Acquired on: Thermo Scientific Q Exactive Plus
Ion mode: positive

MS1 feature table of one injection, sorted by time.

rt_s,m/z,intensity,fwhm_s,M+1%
896,511.8820,6.2e5,10,64
898,519.3875,1.4e6,9,60
898,659.4820,5.3e5,10,64
899,626.4840,5.3e5,4,39
900,589.4288,9.3e5,4,38
901,556.4062,8.4e5,11,61
902,505.3717,3.8e6,8,49
902,504.3641,1.0e6,5,55
902,582.4580,9.2e5,3,30
902,507.8496,6.2e5,6,57
902,637.4689,5.2e5,10,73
902,545.4026,1.4e6,4,31
903,144.9823,2.2e6,17,-
903,146.9805,9.6e5,23,-
904,538.4316,1.2e6,4,34
904,615.4559,8.0e5,9,57
905,501.3765,3.0e6,4,29
905,698.4994,1.3e6,7,45
905,556.5305,1.3e6,17,39
905,494.4056,8.8e5,5,34
908,457.3504,1.7e6,4,26
909,450.3795,6.4e5,3,30
911,571.4295,6.2e5,9,58
912,328.3216,2.0e6,3,20
912,308.2954,1.5e6,3,20
915,512.5040,3.5e6,11,34
915,408.3688,1.2e6,5,24
915,338.3420,6.8e5,5,24
916,427.3574,2.5e6,3,30
916,485.3603,2.1e6,3,33
916,384.3475,1.8e6,4,26
916,406.3296,1.7e6,3,23
916,445.3680,1.2e6,3,28
918,144.9823,1.2e6,11,-
918,549.4158,3.6e6,4,60
918,534.3925,2.6e6,3,62
918,548.4083,1.2e6,4,64
918,533.3849,1.1e6,3,57
918,585.4267,5.9e5,3,53
918,519.3693,5.8e5,2,52
919,686.5416,8.9e5,4,39
921,445.3679,7.3e5,3,30
922,642.5152,1.2e6,3,38
922,593.2760,3.3e6,2,39
924,598.4892,1.5e6,5,38
926,554.4634,1.6e6,3,32
930,144.9824,5.9e5,2,-
930,510.4371,7.8e5,5,31
933,144.9824,5.7e5,4,-
938,535.2705,5.4e5,3,34
942,578.4370,1.0e6,10,60
942,563.4138,7.8e5,6,63
945,284.2950,1.6e6,3,19
960,592.4346,5.7e5,6,-
968,607.4579,5.9e5,11,64
1002,144.9823,1.1e6,2,-
1028,144.9822,5.5e5,3,-
1030,144.9822,6.7e5,5,-
1031,670.4680,5.3e5,4,44
1039,144.9823,5.5e5,6,-
1052,144.9822,5.2e5,6,-
1056,144.9823,7.4e5,4,-
1070,144.9822,1.0e6,17,-
1077,144.9822,1.6e6,4,-
1077,146.9804,7.3e5,12,-
1079,144.9822,3.8e6,4,-
1079,146.9804,1.6e6,4,-
1080,142.1591,2.5e6,3,-
1080,129.9876,9.9e5,4,-
1081,90.9766,7.5e5,3,-
1082,107.9668,9.3e5,4,-
1082,540.5349,6.5e5,7,40
1083,216.9230,2.8e6,3,-
1083,129.9876,2.1e6,3,-
1083,265.9626,2.0e6,3,-
1083,104.0706,8.2e5,3,-
1083,87.0442,6.7e5,3,-
1084,122.0964,3.8e6,6,8
1084,123.0804,1.6e6,3,-
1084,128.1070,1.5e6,7,-
1084,274.2740,1.3e6,3,-
1084,86.0602,1.2e6,5,-
1084,90.0913,1.2e6,3,-
1084,194.1176,1.1e6,3,-
1084,138.0913,7.5e5,3,-
1084,103.9554,7.2e5,4,-
1084,104.1069,6.7e5,2,-
1084,156.1385,5.5e5,5,-
1084,139.0502,5.5e5,4,-
1084,186.9809,3.2e6,5,-
1084,224.1281,2.1e6,3,15
1085,141.9585,4.8e6,6,3
1085,163.9904,4.5e6,4,-
1085,109.5215,4.1e6,3,-
1085,108.5174,2.6e6,6,-
1085,165.9908,2.6e6,5,-
1085,138.9951,2.0e6,5,-
1085,97.9686,1.7e6,6,-
1085,98.9612,1.5e6,5,-
1085,181.9881,1.1e6,4,-
1085,121.0231,1.0e6,5,-
1085,109.5152,1.0e6,6,-
1085,100.0137,9.3e5,6,-
1085,167.9863,8.9e5,5,-
1085,101.5086,7.9e5,6,-
1085,330.9154,6.9e5,2,-
1085,181.0142,6.3e5,5,-
1085,140.9615,5.9e5,5,-
1085,116.9718,5.8e5,7,-
1085,143.9807,5.8e5,6,-
1086,98.0135,4.6e6,6,-
1086,90.5067,3.8e6,5,-
1086,111.5217,3.2e6,5,-
1086,207.0174,3.2e6,5,5
1086,92.0368,3.2e6,4,-
1086,110.5216,2.7e6,8,-
1086,205.0170,2.6e6,4,-
1086,109.0222,2.3e6,8,6
1086,223.9882,2.2e6,12,-
1086,99.0135,2.1e6,9,-
1086,156.9905,2.0e6,8,-
1086,97.5143,2.0e6,8,-
1086,113.0165,1.9e6,5,-
1086,120.0253,1.8e6,5,-
1086,112.9666,1.7e6,5,-
1086,117.9593,1.3e6,8,-
1086,153.9932,9.8e5,5,-
1086,131.5333,9.5e5,5,-
1086,90.5257,9.1e5,5,-
1086,89.0082,8.9e5,4,-
1086,111.5190,7.1e5,5,-
1086,102.0337,6.6e5,5,-
1086,107.5171,5.4e5,8,-
1087,84.0808,2.8e6,18,8
1087,158.9859,7.7e5,8,-
1087,99.0121,7.4e5,8,-
1087,130.5215,5.8e5,11,-
1088,172.9562,1.2e6,5,-
1088,152.9947,6.2e5,9,-
1088,137.9872,6.0e5,17,-
1091,199.9875,9.6e5,42,-
1091,186.9560,9.3e5,50,6
1091,169.9771,5.8e5,24,-
1094,158.9611,2.2e6,8,-
1094,200.9953,7.4e5,29,-
1107,114.0912,4.0e6,75,-
1110,171.9927,6.3e5,66,-
1112,158.9611,2.5e6,27,-
1118,145.0493,7.5e5,27,-
1119,100.0755,1.1e6,30,-
1119,88.0756,1.1e6,21,-
1128,88.0756,1.2e6,12,-
1145,113.9635,1.4e6,23,-
1148,88.0756,1.5e6,16,-
1160,89.0596,9.8e5,42,-
1160,100.0755,1.3e6,45,-
1166,88.0756,1.6e6,17,-
1176,88.0756,1.8e6,10,-
1176,113.9635,1.4e6,10,-
1180,88.0756,1.7e6,5,-
1180,89.0596,9.7e5,6,-
1186,118.0860,2.9e6,61,-
1188,89.0596,9.8e5,9,-
1191,114.0911,2.1e6,17,-
1192,88.0756,1.7e6,12,-
1196,88.0757,1.7e6,4,-
